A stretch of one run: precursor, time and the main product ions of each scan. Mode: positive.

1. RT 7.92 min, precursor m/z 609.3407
strong (>30%): 609.3411
medium (5-30%): 325.2021
weak (<5%): 115.0184 121.1085 137.0978 141.0239 154.0266 161.1451 184.0736 221.1372 266.2926 267.0651 311.2484 312.0871 313.2154 329.2065 333.1168 350.2762 380.0608 384.1835 387.1034 452.4402 479.1912 520.7718 547.5771 567.4013 606.9168 607.3540

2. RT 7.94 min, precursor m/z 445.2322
strong (>30%): 179.0703 315.0976 443.3338 445.2341
medium (5-30%): 137.0954 147.0856 186.1488 195.9371 208.1099 256.2331 259.0385 287.1040 289.1148 316.0959 316.1666 333.1059 343.1639 344.1643 345.1878 371.1532 389.1709 443.3876
weak (<5%): 142.9494 158.9697 159.0188 180.0714 193.0872 315.1530

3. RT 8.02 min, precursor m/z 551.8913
strong (>30%): 90.9851 117.0926 118.0978 135.1035 137.0605 137.1094 144.0066 157.1206 171.1076 189.0293 213.0395 226.0533 233.1736 237.1148 237.1485 245.1741 273.1903 278.1875 291.2215 293.2422 308.1473 331.2159 333.2039 366.3292 389.2502 418.2830 525.4500 549.3276

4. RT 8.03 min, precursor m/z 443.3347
strong (>30%): 443.3327
medium (5-30%): 97.9956 107.0933 134.0612 143.0897 149.1346 163.1446 164.1134 177.0449 183.1211 187.1537 190.1267 193.0514 193.1343 203.1022 215.1540 216.1786 237.1423 247.1638 254.1755 259.0345 259.2393 261.1212 265.1778 326.9705 352.2943 357.2364 401.2311

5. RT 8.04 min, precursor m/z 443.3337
strong (>30%): 443.3337
medium (5-30%): 109.1040 118.0890 121.0274 121.1044 125.0955 131.0381 141.1300 163.1394 165.0619 173.0866 181.0663 203.0653 225.2081 241.1968 249.1897 259.1655 260.0206 269.2229 285.1840 287.0742 305.2489 319.1602 320.1517 343.2124 367.0407 408.0483 427.1429

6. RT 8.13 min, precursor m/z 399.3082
strong (>30%): 399.3101
medium (5-30%): 95.0936 97.0809 108.1119 133.1124 137.1351 142.9519 163.1520 165.1029 166.0852 181.1468 183.1292 229.1692 259.0506 281.2394 283.2565 285.1103 306.1529 334.3115 341.2050 343.2201 360.2484 361.2300 373.1174 384.3316 387.0682 397.2291 397.2911

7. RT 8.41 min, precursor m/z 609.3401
strong (>30%): 609.3379
medium (5-30%): 80.9545 89.0596 170.1156 173.0893 184.0745 188.1093 207.0388 240.2347 245.8311 247.1637 255.1270 281.0359 281.1126 281.1926 300.8061 305.2490 307.2353 311.3569 313.0850 355.0679 392.8144 393.2992 396.1782 476.1931 502.9049 582.4908 606.3973

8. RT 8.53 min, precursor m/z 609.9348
strong (>30%): 108.0881 117.0954 157.1242 158.1261 186.1251 215.1422 233.1736 243.7937 277.1404 279.1570 279.1886 306.2010 313.1972 331.2126 353.2635 389.2455 447.2959 448.3064 505.3363 561.3558 607.4349 608.3766
medium (5-30%): 102.1028 251.1514 267.9588 292.2181 372.2380 493.0040

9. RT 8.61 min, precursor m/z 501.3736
strong (>30%): 501.3726
medium (5-30%): 85.1035 97.0690 115.9239 141.0592 151.0779 151.1145 153.0904 163.1546 177.0580 179.0392 189.9594 196.0678 203.1446 219.1727 221.0501 241.0641 249.1426 259.1239 263.0874 275.8020 277.2101 302.1175 350.2858 390.2538 409.2377 417.1572 499.4188

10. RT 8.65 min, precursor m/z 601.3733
strong (>30%): 267.1254 321.2322 323.1833
medium (5-30%): 83.0568 89.0653 90.9813 102.0728 105.0747 107.0542 151.0658 170.2117 177.1278 177.1851 202.0950 226.0562 228.8051 263.1628 268.1248 268.2097 293.2056 294.8305 297.2417 300.9096 312.7054 316.1808 346.1613 347.2754 415.1756

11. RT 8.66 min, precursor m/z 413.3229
strong (>30%): 413.3231
medium (5-30%): 102.0621 105.0758 139.1160 153.0585 155.1485 184.0746 189.0538 193.0818 207.2563 224.0940 231.2078 235.1629 237.1089 264.3207 306.2849 312.1888 313.2786 319.1000 319.3060 327.0796 331.2943 352.3278 352.3539 371.1555 371.2458 396.0478 410.4815

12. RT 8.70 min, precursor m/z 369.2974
strong (>30%): 369.2986
medium (5-30%): 121.1127 136.1219 141.0899 143.1396 147.1314 164.1158 165.1105 182.1647 184.0796 184.8901 191.1833 197.1326 201.1606 205.0074 210.8719 214.9702 219.1845 219.2051 227.0615 230.1450 231.1473 268.2596 280.1136 313.1694 313.3312 324.3219 327.2446

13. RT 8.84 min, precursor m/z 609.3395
strong (>30%): 609.3369
medium (5-30%): 114.0717 135.1220 158.9673 164.9241 177.1268 208.0297 242.1004 255.1207 269.1024 271.0919 271.2163 299.0677 325.2295 349.2748 353.1678 355.0680 376.2531 392.2317 412.3684 416.2688 419.3365 494.5461 527.3745 548.3600 549.3569 574.4019 575.2931

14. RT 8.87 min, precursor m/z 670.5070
strong (>30%): 283.2647 284.2636
medium (5-30%): 99.0473 104.0747 129.0820 133.0895 140.0813 169.8748 190.1351 208.0901 224.0912 236.1212 247.0546 271.0758 286.1377 292.1065 309.1864 321.1987 324.1811 363.2011 365.0294 393.2484 394.2265 419.2839 442.2075 458.0770 537.3042 607.4117

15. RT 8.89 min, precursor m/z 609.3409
strong (>30%): 609.3387
medium (5-30%): 123.0853 125.0780 126.1072 140.9604 142.9568 149.9881 181.0828 184.0776 201.1667 221.0074 222.1259 242.7217 250.1514 267.2279 287.1543 290.1363 324.1701 355.0659 356.9552 375.3328 376.2190 401.2676 403.0016 416.2047 431.0845 495.2899 607.2017

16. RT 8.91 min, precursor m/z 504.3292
strong (>30%): 444.3090 504.3282
medium (5-30%): 45.9232 107.0529 122.0752 153.1104 162.1309 163.1149 164.9346 180.1318 181.1222 190.1258 194.0805 194.1248 208.1376 217.1111 236.1295 237.1346 254.1394 255.1402 281.1898 305.1765 332.1822 392.2013 412.2924 444.3538 445.3058 449.2667

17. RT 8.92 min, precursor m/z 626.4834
strong (>30%): 283.2639 284.2670
medium (5-30%): 79.0719 137.1026 137.1352 184.1045 196.1044 217.1503 223.1075 248.1527 251.1444 271.1284 296.9852 301.1353 312.0453 320.1987 325.2264 336.2136 345.1935 350.2234 397.0024 418.1738 418.2769 419.3152 429.1263 451.2281 504.3378 581.4158

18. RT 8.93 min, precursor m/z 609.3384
strong (>30%): 609.3391
medium (5-30%): 83.0895 95.0916 97.1064 111.9292 136.0641 142.9567 147.0038 151.1074 180.9944 213.0773 215.1220 217.0974 225.0265 239.0929 263.1587 266.1046 285.1164 297.1494 303.1864 331.1788 347.8204 359.2870 421.4072 491.2058 497.2245 498.8127 607.3298

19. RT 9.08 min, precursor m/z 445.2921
strong (>30%): 445.2919
medium (5-30%): 93.0365 93.0921 102.9320 105.0400 109.1061 124.0927 140.0717 151.0387 246.9855 275.2674 277.1056 313.2396 328.2726 331.2025 333.1653 334.1820 349.2783 358.7630 361.2333 369.2950 382.3462 385.2240 387.2267 389.2307 403.2360 427.3605 443.3057

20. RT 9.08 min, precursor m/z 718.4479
strong (>30%): 718.4509
medium (5-30%): 95.0876 169.1034 217.0619 225.1216 227.8738 243.1580 247.2010 295.1170 303.1202 310.3124 321.1020 323.1843 335.9705 353.2384 411.2023 486.2819 486.3162 503.2791 537.3417 545.4248 546.3035 547.3056 606.3149 658.4246 658.4854 715.4495 715.5474

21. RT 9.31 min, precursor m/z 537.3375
strong (>30%): 425.2174 537.3422
medium (5-30%): 114.0993 133.1033 141.0688 149.0642 165.1336 166.0579 167.0714 183.0647 190.1306 191.0570 207.1820 208.1391 211.1030 231.1490 236.1283 254.1364 277.1177 277.1872 278.1296 278.1847 283.2565 288.2902 297.1321 351.2094 441.2381 453.3158

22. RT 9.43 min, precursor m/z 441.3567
strong (>30%): 441.3564
medium (5-30%): 97.0705 107.0914 125.0247 135.1199 153.0981 154.0983 163.1144 167.0397 172.9458 184.1153 233.0860 235.1664 240.0966 247.2017 253.1090 255.1688 272.0948 277.1413 279.0905 297.2216 362.3459 378.1957 393.2330 397.2719 399.3293 400.9292 438.4955

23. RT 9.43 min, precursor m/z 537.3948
strong (>30%): 211.0618 537.3908
medium (5-30%): 109.0773 137.0608 142.9568 173.0923 177.0928 177.1245 184.8902 193.0548 195.1231 212.0605 213.0704 213.1153 230.0942 231.1326 250.1386 258.1655 273.0958 287.0297 399.1679 403.3808 405.3114 419.3169 425.1906 455.4351 498.2762 535.3278

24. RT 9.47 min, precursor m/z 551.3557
strong (>30%): 185.0843 439.2280 551.3531
medium (5-30%): 82.8832 95.0743 107.0256 139.0815 163.1525 167.0693 184.9848 186.0883 204.1549 208.1042 209.0865 234.7580 239.1243 250.1419 251.0902 267.0779 281.1598 327.1023 338.2268 378.2344 379.2244 491.3256 492.3495 517.2855 549.3431

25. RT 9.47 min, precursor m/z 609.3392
strong (>30%): 609.3394
medium (5-30%): 86.0654 100.9436 125.0736 147.1221 162.9113 205.0847 205.1302 216.1409 224.0111 224.1023 250.1419 250.1765 255.2829 263.2429 278.1415 294.1364 307.1523 329.1385 334.1594 347.3242 353.1609 384.2814 393.2409 416.2534 545.5238 567.2411 607.3803

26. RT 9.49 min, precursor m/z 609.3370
strong (>30%): 609.3371
medium (5-30%): 109.1089 133.1033 155.1165 167.0858 178.1281 192.0833 195.0924 209.0776 209.1380 211.1117 223.1519 227.1126 234.1461 242.2634 269.2070 278.1367 289.1414 315.2345 365.2763 409.2906 421.3338 436.2834 531.6472 606.2365 606.7358 607.3267 607.3795

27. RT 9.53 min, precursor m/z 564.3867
strong (>30%): 370.2600 392.2362 482.3864 504.3698 564.3855
medium (5-30%): 90.9813 111.1273 131.0040 133.0940 143.9827 157.0682 219.1286 240.1269 258.1323 262.1019 282.2870 282.3170 283.2664 285.1429 290.1764 321.2397 322.2002 348.2502 393.2874 473.3475 505.3629 510.0222 528.5527

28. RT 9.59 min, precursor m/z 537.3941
strong (>30%): 537.3939
medium (5-30%): 81.0762 95.0942 97.0672 107.0543 113.0444 142.9526 156.1405 195.1006 195.1311 218.1118 220.0996 228.0421 240.1362 250.1416 262.1087 262.1406 263.1135 264.1228 270.1045 295.2779 301.1580 336.2041 369.2136 423.2289 457.2263 477.3653 493.3467

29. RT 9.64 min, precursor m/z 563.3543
strong (>30%): 197.0838 503.3340 563.3561
medium (5-30%): 109.0730 133.0712 171.1492 179.0692 179.1671 197.0044 198.0880 211.0915 215.0928 227.0437 232.2064 233.0796 235.2118 239.0594 245.1181 321.0882 323.1788 340.7682 349.2007 369.2188 369.2762 391.1985 391.2155 451.2231 505.3333

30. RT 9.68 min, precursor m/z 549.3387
strong (>30%): 165.0579 183.0668 549.3380
medium (5-30%): 92.0614 95.0919 100.0745 105.1053 107.0933 137.0639 147.0446 182.8038 265.1648 317.1662 319.1797 343.2015 349.1894 360.0370 376.1850 377.1928 381.2240 395.2214 409.2902 434.2523 437.2155 489.3181 490.3188 518.5013 547.3865

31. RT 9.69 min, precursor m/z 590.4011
strong (>30%): 478.2778 590.4034
medium (5-30%): 74.0668 91.0591 97.0808 123.0697 137.0977 168.1124 177.0897 307.1343 308.1977 311.2979 321.2269 325.2151 341.3370 366.1492 392.9130 406.2997 411.2631 442.3144 479.2832 499.5095 516.2903 527.3972 548.3585 561.2340 587.5585 588.3909

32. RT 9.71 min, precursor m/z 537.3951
strong (>30%): 537.3953
weak (<5%): 91.0610 123.0587 124.0906 125.0246 135.0343 139.1161 162.9975 179.0661 181.1225 222.1150 230.0970 254.1423 264.2756 268.1317 282.3172 287.1977 305.1729 310.1202 333.2802 336.0912 371.1579 417.3242 425.1819 428.3973 481.2124 535.3234 535.4096

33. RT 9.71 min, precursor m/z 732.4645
strong (>30%): 732.4669
medium (5-30%): 202.1657 203.1023 288.1628 304.1875 306.1714 324.1776 336.1847 349.6838 444.9873 492.5768 537.4058 560.3222 672.4464 673.0629 673.4307 676.4409 729.5030 730.4474
weak (<5%): 169.1941 185.2386 201.1636 207.0762 214.1726 260.1636 291.0441 515.6856 625.3800

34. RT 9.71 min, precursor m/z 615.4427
strong (>30%): 615.4478
medium (5-30%): 125.0935 128.9984 157.0908 177.1136 181.0853 190.1131 226.1221 233.9179 249.1146 303.2383 315.1921 349.2787 366.1391 369.2532 371.3264 383.1984 399.2071 415.2517 420.2286 425.3438 427.3118 459.3541 469.3665 495.3955 534.3362 571.4221 613.4175

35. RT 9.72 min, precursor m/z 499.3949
strong (>30%): 499.3962
medium (5-30%): 95.0529 117.8884 134.1050 148.0492 202.0357 207.0962 223.1043 226.9928 238.1168 245.1461 276.1127 289.9430 295.1539 309.2842 329.3075 335.3227 355.9865 361.3169 367.2773 379.6540 391.2798 429.3400 440.1407 453.3709 467.2223 497.2576 497.3472

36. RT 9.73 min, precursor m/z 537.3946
strong (>30%): 537.3948
medium (5-30%): 181.1236 236.1290
weak (<5%): 93.0788 109.0709 120.0934 124.0928 145.0131 150.1276 163.1109 197.0769 202.0441 208.1311 209.2327 222.1133 235.1020 237.1308 240.1257 242.1241 300.2205 301.1304 414.7616 489.3086 491.3606 531.3169 533.3853 535.2141 535.3071

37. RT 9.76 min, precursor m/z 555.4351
strong (>30%): 181.1251 236.1281
medium (5-30%): 130.1614 155.0742 163.1118 176.9232 177.0914 179.1105 181.1735 183.1426 190.1267 193.0514 198.0939 205.1441 208.1340 209.1356 216.1018 234.1169 237.1317 254.1407 270.1358 334.1286 417.3037 423.2288 446.2527 498.3549 553.2816 553.3980

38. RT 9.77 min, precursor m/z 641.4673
strong (>30%): 232.1356 234.1486 260.1342 262.1475 278.1392 280.1554 298.1633 477.3163 584.3878 639.4243
medium (5-30%): 65.0199 83.0931 156.1032 176.1459 177.1507 205.1221 233.1241 242.1226 263.1502 313.2786 414.3002 415.1867 420.1606 472.2716 473.2593 478.3107 532.2836 585.4002

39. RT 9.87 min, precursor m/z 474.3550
strong (>30%): 474.3569
medium (5-30%): 98.0763 153.0621 250.1089 251.0478 362.2298 362.2736
weak (<5%): 121.0647 128.0767 151.1171 154.0561 156.0809 163.1523 172.0658 173.0867 206.1133 211.1087 227.1125 228.0481 243.1520 285.2237 301.8242 306.2467 363.2311 365.2001 365.2913 375.3322 469.2869

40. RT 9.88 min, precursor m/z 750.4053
strong (>30%): 709.3782 710.3800 711.3771 712.3783
medium (5-30%): 135.9829 143.0208 175.1295 186.1297 228.1232 237.0199 279.1664 291.2245 296.1530 306.1389 310.1727 413.2585 537.3978 560.3962 563.3978 564.3702 573.3592 679.4445 687.4783 693.3306 713.3873 737.4949 746.5171 747.8524

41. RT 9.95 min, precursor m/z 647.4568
strong (>30%): 645.4462 647.4552
medium (5-30%): 227.1366 260.1301 264.1529 278.1446 292.1218 307.2008 329.2246 331.2041 347.1820 348.1738 385.2258 404.2431 413.2559 441.2878 442.2965 443.3033 452.3304 472.2674 476.2847 515.4962 519.3395 533.3139 537.2949 591.4780 645.3087 645.5233

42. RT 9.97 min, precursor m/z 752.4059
strong (>30%): 709.3776 710.3817 711.3779 712.3844
medium (5-30%): 133.0916 156.0981 166.1080 291.2280 309.1754 311.0727 325.1898 331.2160 343.2075 351.1680 359.2262 374.2350 379.2198 395.3041 413.2768 434.8100 492.3056 494.1082 583.8777 603.4245 630.4099 688.4810 713.3788 749.4267

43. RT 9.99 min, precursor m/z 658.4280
strong (>30%): 658.4273
medium (5-30%): 101.0752 127.0798 182.9759 201.1466 202.1600 220.1480 256.1386 265.0623 276.1852 292.1566 328.1793 349.2154 383.2060 387.3027 390.1338 428.2736 486.2769 526.2977 539.3624 544.3395 546.3007 577.4454 596.4577 598.4059 599.4257 611.8185 655.4508

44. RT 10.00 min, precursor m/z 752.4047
strong (>30%): 709.3784 710.3832 711.3785
medium (5-30%): 133.0906 167.1267 175.1325 189.0265 193.1646 209.0803 223.1398 243.1365 245.0433 268.1251 279.2361 283.9929 297.1868 311.1100 366.0324 413.2662 418.2544 463.2817 509.3806 537.4045 538.4102 712.3835 713.3801 749.4683 750.4262

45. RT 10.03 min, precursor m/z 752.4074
strong (>30%): 709.3810 710.3837 711.3784 712.3859
medium (5-30%): 117.0590 133.0942 169.1761 173.0974 213.1500 241.0893 246.9798 269.1811 289.0977 333.0627 379.2231 383.2921 401.3510 537.3907 551.2258 621.4794 675.4016 713.3801 749.4466 749.5238 750.3996 750.4775 750.4857 750.5762

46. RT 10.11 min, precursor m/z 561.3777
strong (>30%): 561.3773
medium (5-30%): 95.0898 130.1026 140.0720 195.0786 201.1497 235.1368 236.0908 237.1164 252.1422 255.1211 277.0684 288.2365 303.1417 310.1485 313.3282 321.2452 326.2381 337.1199 389.2303 391.2998 425.3503 447.2423 487.4027 490.3915 501.2310 514.2561 559.4419

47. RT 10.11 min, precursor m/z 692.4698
strong (>30%): 580.3524 632.4496 633.4561 689.5237 692.4719
medium (5-30%): 98.0646 166.0982 181.0827 209.0806 233.1830 235.1327 248.0681 266.0561 379.7008 386.2228 413.2709 489.3840 496.3255 497.4022 498.3396 520.3284 529.2439 610.4681 610.5221 611.4668 690.5117 690.5914 690.7783

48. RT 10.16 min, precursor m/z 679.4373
strong (>30%): 677.4246 679.4382
medium (5-30%): 122.0706 123.0432 177.0938 195.1048 209.0861 237.0767 239.0917 251.1343 253.1434 253.7257 269.9052 312.1650 320.1484 323.1037 343.0801 354.8995 408.2333 423.2950 441.2942 450.3242 467.3468 477.3170 577.4629 623.3731 676.4539 677.2928

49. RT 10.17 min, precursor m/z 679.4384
strong (>30%): 679.4377
medium (5-30%): 195.1036 219.0773 221.0547 237.0733 239.0915 240.0978 261.0800 284.8054 305.2380 329.2610 373.2100 381.2751 393.1422 441.3263 465.3388 477.2834 498.2450 507.2914 561.3715 565.3127 567.3133 577.4533 577.4954 618.3962 619.4119 620.4177 677.4238

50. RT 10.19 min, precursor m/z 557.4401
strong (>30%): 557.4382
medium (5-30%): 137.1375 155.0869 202.0953 317.1718 495.3607 554.3479 555.4329
weak (<5%): 99.0553 104.0120 107.9757 111.0730 111.1191 124.0963 125.1336 130.1639 156.1457 160.0671 177.0874 187.1050 230.1394 236.1336 255.1211 315.2101 429.9297 439.1409 457.2822 480.3760

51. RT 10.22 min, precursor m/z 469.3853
strong (>30%): 469.3852
weak (<5%): 97.0711 111.0917 117.0525 127.0754 145.1012 163.1476 193.1343 197.1857 204.9535 234.2281 297.0396 302.1282 305.9338 333.2983 335.3263 340.3317 341.3042 355.1244 364.2549 366.2380 413.1521 423.0122 461.3202 463.7870 466.5340 467.3712 467.5397

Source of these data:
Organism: Mus musculus
Mass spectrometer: maXis
Extract: ethanol-water (9:1)
Method: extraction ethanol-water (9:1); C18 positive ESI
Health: healthy
Sex: female
Genotype: germ free
Project: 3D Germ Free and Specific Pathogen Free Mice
